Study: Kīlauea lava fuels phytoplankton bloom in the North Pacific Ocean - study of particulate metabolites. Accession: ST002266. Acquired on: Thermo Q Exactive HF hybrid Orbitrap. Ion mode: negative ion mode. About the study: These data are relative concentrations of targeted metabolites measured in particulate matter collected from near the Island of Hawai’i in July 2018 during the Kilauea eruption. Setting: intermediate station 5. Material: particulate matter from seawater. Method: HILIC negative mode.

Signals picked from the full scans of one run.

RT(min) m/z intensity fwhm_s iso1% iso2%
7.82 235.9538 1.1e5 12 - -
7.82 283.6294 9.5e4 57 - -
7.82 210.9316 7.7e4 15 - -
7.83 195.9054 2.7e5 44 - -
7.83 212.9375 8.7e4 8 - -
7.85 214.0803 3.1e5 35 - -
7.85 96.9590 2.3e5 21 - -
7.85 293.1765 1.0e5 15 - -
7.87 137.0263 5.4e4 14 - -
7.90 72.9919 1.0e5 38 - -
7.90 184.0069 9.7e4 9 - -
7.90 140.0707 9.2e4 27 - -
7.90 172.9762 8.2e4 15 - -
7.91 61.0270 2.0e5 54 - -
7.91 272.8837 1.4e5 42 - -
7.93 203.0824 1.7e5 16 - -
7.93 136.0394 8.5e4 12 - -
7.94 61.0092 1.4e5 22 - -
7.94 196.9035 5.6e4 8 - -
7.96 560.8764 2.9e5 82 - -
7.96 174.9541 1.6e5 44 - -
7.96 118.9258 8.4e4 15 - -
7.96 138.0188 6.3e4 17 - -
7.96 136.9570 5.6e4 6 - -
7.98 190.9745 1.9e5 33 - -
7.99 105.9349 1.6e5 53 - -
7.99 227.7364 1.4e5 44 - -
7.99 60.9745 1.4e5 73 - -
7.99 206.9521 1.2e5 35 - -
7.99 140.9647 1.1e5 23 - -
7.99 212.8726 9.1e4 14 - -
7.99 155.9996 8.9e4 6 - -
7.99 211.2816 8.0e4 17 - -
8.01 213.0737 3.3e5 6 - -
8.01 235.9538 1.0e5 22 - -
8.04 168.0495 2.7e5 499 - -
8.04 102.0549 1.8e5 43 - -
8.04 228.0701 1.1e5 20 - -
8.04 265.1484 1.0e5 12 - -
8.04 152.9704 6.7e4 27 - -
8.05 61.0168 1.8e5 18 - -
8.05 346.8724 1.5e5 53 - -
8.05 146.0450 1.3e5 10 - -
8.05 325.1847 8.8e4 23 - -
8.07 157.0116 7.0e4 14 - -
8.08 345.1306 1.0e5 16 - -
8.08 60.9680 9.2e4 6 - -
8.08 273.8915 8.1e4 15 - -
8.08 98.0237 7.6e4 8 - -
8.10 96.9590 2.2e5 20 - -
8.10 148.1124 1.0e5 22 - -
8.10 235.1215 7.9e4 6 - -
8.11 87.0440 2.4e5 31 - -
8.13 60.9672 1.1e5 19 - -
8.13 155.9996 9.6e4 16 - -
8.13 328.9060 7.8e4 11 - -
8.13 174.9402 7.0e4 6 - -
8.14 140.9647 8.1e4 17 - -
8.16 61.0098 1.3e5 30 - -
8.17 242.0784 1.7e5 11 - -
8.17 134.9809 1.7e5 31 - -
8.17 192.9505 5.5e4 6 - -
8.19 61.0177 7.9e4 7 - -
8.19 311.1691 6.9e4 6 - -
8.19 98.0236 6.8e4 9 - -
8.19 224.0451 6.0e4 7 - -
8.21 109.0397 1.1e5 13 - -
8.22 227.7367 1.2e5 13 - -
8.22 210.9317 9.3e4 9 - -
8.22 426.8392 7.0e4 5 - -
8.22 172.9763 5.8e4 8 - -
8.24 116.9490 6.9e4 16 - -
8.24 71.0126 6.8e4 10 - -
8.25 214.0802 3.0e5 49 - -
8.25 60.9776 7.3e4 8 - -
8.25 196.9029 6.7e4 8 - -
8.27 282.0357 6.7e4 12 - -
8.27 211.2817 6.2e4 8 - -
8.28 60.8694 2.8e5 5 - -
8.30 212.1327 5.8e4 6 - -
8.31 136.9570 5.9e4 5 - -
8.33 133.9842 1.5e5 35 - -
8.34 151.0447 1.2e5 12 - -
8.34 191.9751 7.1e4 13 - -
8.36 330.8619 2.1e5 18 - -
8.36 190.0216 1.8e5 12 - -
8.36 61.0114 8.8e4 10 - -
8.36 61.0152 8.2e4 5 - -
8.37 160.9785 6.6e4 5 - -
8.39 268.7398 5.6e4 8 - -
8.42 332.8597 2.2e5 23 - -
8.42 258.7825 9.2e4 13 - -
8.44 101.0233 2.1e5 14 - -
8.44 260.7808 9.6e4 7 - -
8.44 148.1124 7.7e4 15 - -
8.45 229.9682 1.2e5 6 - -
8.45 265.1196 1.1e5 10 - -
8.47 227.7304 1.3e5 11 - -
8.47 228.0702 9.6e4 5 - -
8.48 219.8978 9.9e4 11 - -
8.48 84.0079 9.0e4 11 - -
8.51 283.1304 2.9e5 18 - -
8.51 221.8956 2.4e5 23 - -
8.51 256.8792 1.3e5 12 - -
8.51 218.8959 1.2e5 13 - -
8.51 141.9219 6.4e4 6 - -
8.53 394.8179 3.3e5 29 - -
8.53 61.0169 2.2e5 11 - -
8.53 61.0270 2.0e5 36 - -
8.53 348.7066 9.3e4 5 - -
8.56 61.0086 1.3e5 48 - -
8.56 60.9794 1.1e5 5 - -
8.57 253.8838 1.4e5 34 - -
8.57 223.8937 1.3e5 18 - -
8.57 61.0075 1.2e5 38 - -
8.57 79.0985 8.1e4 7 - -
8.59 176.8490 1.0e5 14 - -
8.60 205.9005 8.4e4 10 - -
8.60 138.0188 7.3e4 22 - -
8.62 227.7337 1.6e5 34 71 -
8.62 60.9756 1.2e5 42 - -
8.62 187.1083 9.7e4 8 - -
8.63 60.9475 2.2e5 63 - -
8.63 182.8399 8.6e4 5 - -
8.68 324.7251 2.3e5 7 - -
8.68 307.6778 1.5e5 26 - -
8.68 96.9589 1.4e5 18 - -
8.70 124.1209 2.0e5 23 - -
8.70 202.8205 1.7e5 35 - -
8.70 255.8819 1.3e5 54 - -
8.70 318.7314 1.2e5 23 - -
8.70 219.8978 8.4e4 10 - -
8.71 61.0165 1.8e5 7 - -
8.71 308.6766 9.3e4 12 - -
8.73 198.8247 1.4e5 28 - -
8.73 276.7186 1.1e5 8 - -
8.74 447.5599 1.5e5 18 - -
8.76 444.5610 2.4e5 24 - -
8.76 290.0071 2.0e5 29 - -
8.76 138.9064 1.6e5 33 - -
8.76 104.9852 7.1e4 8 - -
8.78 278.7165 2.5e5 23 - -
8.78 346.7087 1.2e5 29 - -
8.78 182.8397 8.5e4 5 - -
8.78 129.0911 6.7e4 8 - -
8.79 322.7274 3.1e5 28 - -
8.79 60.9572 1.3e5 9 - -
8.79 323.7282 1.2e5 25 - -
8.81 320.7295 3.1e5 25 - -
8.81 302.6820 2.9e5 49 - -
8.81 280.7144 2.6e5 32 - -
8.81 60.9665 2.2e5 19 - -
8.81 179.8669 1.0e5 13 - -
8.82 102.9876 3.4e5 34 - -
8.82 260.8115 1.9e5 23 - -
8.82 80.9025 1.9e5 8 - -
8.82 292.0050 1.8e5 31 - -
8.82 78.9046 1.7e5 18 - -
8.84 258.8137 2.4e5 30 - -
8.84 177.8689 2.1e5 24 - -
8.84 178.8478 1.4e5 25 - -
8.84 256.8791 1.1e5 15 - -
8.84 350.7043 8.7e4 10 - -
8.85 181.8417 2.5e5 41 - -
8.85 176.8490 1.2e5 31 - -
8.85 223.8937 9.2e4 20 - -
8.87 78.9307 1.5e5 34 - -
8.87 80.9291 1.5e5 35 - -
8.87 155.0013 1.2e5 7 - -
8.87 77.9685 1.2e5 25 - -
8.87 78.7375 1.0e5 11 - -
8.89 200.8226 2.8e5 36 - -
8.89 60.9730 1.2e5 39 - -
8.90 107.0352 2.0e5 7 - -
8.90 348.7067 1.5e5 25 - -
8.92 386.6410 2.1e5 13 - -
8.92 61.0269 1.9e5 22 - -
8.92 136.9085 1.6e5 11 - -
8.92 109.0049 1.1e5 13 - -
8.92 171.1384 1.1e5 7 - -
8.92 130.9827 9.0e4 30 - -
8.92 143.9197 9.0e4 22 - -
8.93 179.8437 2.4e5 45 - -
8.93 256.8158 1.1e5 21 - -
8.95 117.0397 1.7e5 83 - -
8.95 61.0091 1.2e5 40 - -
8.95 388.6390 9.4e4 5 - -
8.95 228.0699 9.2e4 11 - -
8.95 184.0069 8.7e4 15 - -
8.96 304.6806 2.7e5 57 - -
8.96 214.0801 2.6e5 33 - -
8.98 139.0157 3.2e5 12 - -
8.98 384.6432 2.3e5 19 - -
8.98 382.6453 1.4e5 24 - -
9.00 96.9837 8.9e4 38 - -
9.00 268.7399 8.3e4 22 - -
9.01 227.7302 1.6e5 37 - -
9.01 101.0597 1.2e5 33 - -
9.03 117.0910 6.3e4 7 - -
9.04 308.6768 1.0e5 17 - -
9.06 61.0168 2.5e5 24 - -
9.06 332.8597 1.4e5 26 - -
9.06 61.0108 1.3e5 13 - -
9.06 60.9671 1.3e5 9 - -
9.06 89.0232 9.7e4 40 - -
9.07 61.0359 1.6e5 32 - -
9.07 73.0283 1.2e5 35 - -
9.07 284.2680 1.1e5 24 - -
9.07 218.8960 8.8e4 7 - -
9.09 148.1123 7.7e4 22 - -
9.09 194.8995 6.6e4 8 - -
9.10 171.8470 2.4e5 32 - -
9.10 307.6778 1.4e5 25 - -
9.10 219.8977 1.1e5 13 - -
9.10 283.6375 8.8e4 38 - -
9.10 256.7842 7.2e4 8 - -
9.12 258.7825 8.6e4 9 - -
9.17 214.0813 2.1e5 8 - -
9.17 293.6920 1.6e5 5 - -
9.18 306.6784 2.1e5 55 - -
9.18 151.0253 1.6e5 6 - -
9.18 256.0862 1.4e5 21 - -
9.18 206.9521 1.3e5 16 - -
9.18 256.8788 9.4e4 15 - -
9.20 171.1383 9.4e4 18 - -
9.20 102.0549 8.7e4 30 - -
9.20 137.9396 7.3e4 7 - -
9.20 116.9490 6.1e4 11 - -
9.21 60.8694 2.8e5 6 - -
9.21 190.9744 2.3e5 17 - -
9.21 282.0847 1.7e5 10 - -
9.21 192.9718 1.2e5 17 - -
9.23 60.9757 1.0e5 12 - -
9.23 242.1035 6.3e4 9 - -
9.23 117.0910 6.0e4 10 - -
9.24 133.9841 2.1e5 24 - -
9.24 134.9809 1.9e5 34 - -
9.24 155.9995 1.7e5 20 - -
9.24 160.9785 1.1e5 22 - -
9.24 118.9652 9.8e4 38 - -
9.24 115.0390 7.6e4 26 - -
9.26 148.9610 2.5e5 24 - -
9.26 165.0187 1.6e5 23 - -
9.26 96.9590 1.2e5 39 - -
9.26 61.0092 1.1e5 28 - -
9.26 239.1401 9.4e4 29 - -
9.26 140.9647 8.6e4 13 - -
9.26 150.9372 6.2e4 6 - -
9.27 125.8990 2.5e5 13 - -
9.27 258.7331 7.4e4 5 - -
9.27 199.1698 7.3e4 16 - -
9.27 283.6295 7.1e4 35 - -
9.27 84.0079 6.0e4 6 - -
9.29 257.7338 3.2e5 7 - -
9.29 259.7317 3.0e5 6 - -
9.29 109.0397 2.9e5 4 - -
9.29 83.0239 2.7e5 18 - -
9.29 60.9664 1.5e5 6 - -
9.29 255.7358 1.3e5 4 - -
9.29 261.7296 8.9e4 5 - -
9.29 61.0046 7.9e4 8 - -
9.29 260.7309 7.7e4 8 - -
9.29 60.9792 7.6e4 8 - -
9.29 159.0660 7.3e4 11 - -
9.30 194.9054 1.2e5 15 - -
9.30 127.8963 1.0e5 12 - -
9.30 191.9752 1.0e5 10 - -
9.30 146.0450 8.2e4 6 - -
9.32 121.0285 1.5e5 48 - -
9.33 116.9275 2.5e5 20 - -
9.33 180.8125 2.4e5 12 - -
9.33 213.7836 2.2e5 6 - -
9.33 215.7812 1.5e5 7 - -
9.33 211.7860 1.2e5 6 - -
9.33 350.8675 1.2e5 12 - -
9.33 212.8723 6.1e4 9 - -
9.35 167.8359 3.3e5 5 - -
9.37 104.9852 7.9e4 32 - -
9.40 227.7316 8.3e4 15 - -
9.40 84.0079 6.2e4 6 - -
9.40 137.9397 5.8e4 5 - -
9.41 214.0807 2.2e5 29 - -
9.43 61.0166 1.4e5 17 - -
9.43 61.0095 9.5e4 31 - -
9.43 208.7890 8.1e4 15 - -
9.43 228.0700 7.7e4 49 - -
9.44 136.8766 7.4e4 21 - -
9.44 210.9377 6.8e4 16 - -
9.44 129.0911 5.7e4 33 - -
9.44 233.1545 5.4e4 34 - -
9.46 414.1636 1.5e5 16 - -
9.46 132.8992 1.2e5 20 - -
9.46 180.0660 9.1e4 32 - -
9.46 222.9697 6.8e4 9 - -
9.47 150.9496 1.9e5 35 - -
9.47 173.8282 8.6e4 25 - -
9.47 60.9744 8.2e4 8 - -
9.49 171.8308 2.7e5 22 - -
9.49 152.9469 1.2e5 37 - -
9.49 182.9296 6.0e4 5 - -
9.50 253.0932 1.4e5 15 - -
9.50 166.9273 9.5e4 37 - -
9.50 60.9792 7.9e4 18 - -
9.50 137.9396 6.2e4 25 - -
9.52 137.8909 7.8e4 30 - -
9.52 291.0671 6.8e4 13 - -
9.52 159.8444 5.7e4 7 - -
9.53 170.8326 1.8e5 20 - -
9.53 61.0274 1.1e5 5 - -
9.53 168.8356 1.0e5 23 - -
9.53 60.9667 1.0e5 26 - -
9.53 138.8744 8.0e4 17 - -
9.53 60.9763 7.2e4 10 - -
9.53 212.8722 4.7e4 5 - -
9.55 60.8695 2.9e5 13 - -
9.55 61.1147 2.9e5 18 - -
9.55 135.8939 2.1e5 40 - -
9.55 150.0552 8.2e4 15 - -
9.55 242.1036 6.8e4 8 - -
9.56 138.8592 1.4e5 31 - -
9.56 107.0352 1.2e5 9 - -
9.56 109.0396 1.2e5 5 - -
9.56 228.9043 1.1e5 16 - -
9.56 132.0558 7.9e4 11 - -
9.58 289.0700 1.8e5 15 - -
9.58 215.0327 7.6e4 13 - -
9.58 151.9504 5.1e4 24 - -
9.59 60.9680 7.0e4 11 - -
9.61 96.9210 6.3e4 12 - -
9.61 170.9366 5.7e4 17 - -
9.64 61.0012 2.5e5 9 - -
9.65 102.0549 4.4e4 5 - -
9.67 96.9534 9.2e4 9 - -
9.67 172.8298 8.8e4 25 - -
9.67 226.9069 7.9e4 15 - -
9.67 84.0079 6.1e4 43 - -
9.67 199.1700 5.1e4 11 - -
9.68 158.9082 1.2e5 44 - -
9.68 168.8316 7.2e4 18 - -
9.70 171.9139 4.1e4 9 - -
9.72 108.9364 2.7e5 57 - -
9.72 152.9259 7.9e4 26 - -
9.72 338.0060 6.7e4 12 - -
9.72 208.9402 6.5e4 10 - -
9.72 202.8599 4.2e4 18 - -
9.72 173.0814 4.1e4 5 - -
9.73 247.0607 6.6e4 17 - -
9.73 190.9000 6.3e4 18 - -
9.73 129.0547 3.6e4 9 - -
9.75 231.9043 8.0e4 26 - -
9.75 166.0363 5.7e4 6 - -
9.75 169.0976 5.0e4 7 - -
9.76 110.9334 1.0e5 67 - -
9.76 209.8436 9.6e4 26 - -
9.76 116.9167 4.6e4 7 - -
9.76 171.1383 4.5e4 5 - -
9.76 98.0236 3.8e4 22 - -
9.79 93.9596 1.4e5 54 - -
9.79 169.9166 1.1e5 21 - -
9.79 61.0109 7.4e4 10 - -
9.81 60.9827 2.7e5 13 - -
9.81 60.8694 1.8e5 10 - -
9.81 113.9228 1.6e5 16 - -
9.82 156.9111 1.8e5 51 - -
9.82 191.8771 6.2e4 23 - -
9.82 204.8569 5.6e4 10 - -
9.84 136.8798 2.5e5 12 - -
9.84 210.8400 1.5e5 25 - -
9.84 121.0510 5.6e4 10 - -
9.85 230.9040 3.0e5 31 - -
9.85 107.0352 2.0e5 9 - -
9.85 189.8801 1.6e5 17 - -
9.85 209.9339 1.5e5 49 - -
9.87 268.7621 3.2e5 4 - -
9.87 159.9047 3.0e5 58 - -
9.87 178.8333 2.8e5 4 - -
9.87 166.8341 2.5e5 12 - -
9.87 210.0593 1.8e5 12 - -
9.87 266.7647 1.7e5 4 - -
9.87 232.9012 1.6e5 26 - -
9.87 272.7566 1.6e5 8 - -
9.87 257.9392 1.6e5 7 - -
9.87 364.6823 8.5e4 10 - -
9.87 177.8594 7.8e4 4 - -
9.87 116.9275 7.1e4 13 - -
9.87 95.9566 6.9e4 35 - -
9.87 179.0343 4.9e4 7 - -
9.87 210.9375 4.9e4 5 - -
9.87 128.5148 4.7e4 15 - -
9.88 314.9059 1.4e5 28 - -
9.88 216.8561 1.0e5 32 - -
9.88 130.5032 6.0e4 12 - -
9.90 214.8588 1.5e5 31 - -
9.90 212.8617 1.3e5 27 - -
9.90 187.8829 1.2e5 26 - -
9.90 284.7681 1.1e5 15 - -
9.90 205.8492 1.1e5 24 - -
9.90 115.9198 7.1e4 29 - -
9.90 626.1567 5.9e4 49 - -
9.91 324.7265 2.4e5 18 37 37
